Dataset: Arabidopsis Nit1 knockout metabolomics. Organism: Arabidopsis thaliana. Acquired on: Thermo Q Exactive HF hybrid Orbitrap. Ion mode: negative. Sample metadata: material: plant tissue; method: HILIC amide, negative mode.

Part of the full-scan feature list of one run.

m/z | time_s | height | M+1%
177.888 | 458 | 3.6e5 | -
373.078 | 458 | 3.4e5 | -
339.109 | 458 | 2.8e5 | -
144.065 | 458 | 2.7e5 | -
307.031 | 458 | 2.7e5 | -
109.012 | 458 | 2.4e5 | -
574.035 | 458 | 2.3e5 | -
392.120 | 459 | 7.3e5 | -
116.071 | 459 | 5.7e5 | -
174.040 | 459 | 3.4e5 | -
114.055 | 459 | 2.7e5 | -
132.592 | 459 | 2.4e5 | -
133.436 | 459 | 2.4e5 | -
339.072 | 459 | 2.3e5 | -
87.007 | 459 | 3.1e6 | 4
147.029 | 459 | 2.8e6 | 3
85.028 | 459 | 2.8e6 | -
355.089 | 459 | 1.1e6 | 20
142.050 | 459 | 1.0e6 | -
499.168 | 459 | 9.6e5 | 25
252.996 | 459 | 7.5e5 | -
167.020 | 459 | 6.4e5 | -
313.018 | 459 | 3.7e5 | -
321.046 | 459 | 3.4e5 | -
219.051 | 459 | 2.6e5 | -
117.018 | 459 | 2.5e5 | -
323.041 | 459 | 2.3e5 | -
100.039 | 459 | 2.3e5 | -
371.062 | 459 | 2.2e5 | -
320.984 | 459 | 2.2e5 | -
677.137 | 459 | 2.2e5 | -
161.008 | 459 | 2.1e5 | -
172.024 | 460 | 1.7e6 | -
367.052 | 460 | 3.8e5 | -
130.086 | 460 | 3.2e5 | -
160.024 | 460 | 2.6e5 | -
134.907 | 460 | 2.1e5 | -
97.011 | 460 | 6.6e5 | -
185.021 | 461 | 9.9e5 | -
191.056 | 461 | 1.3e6 | -
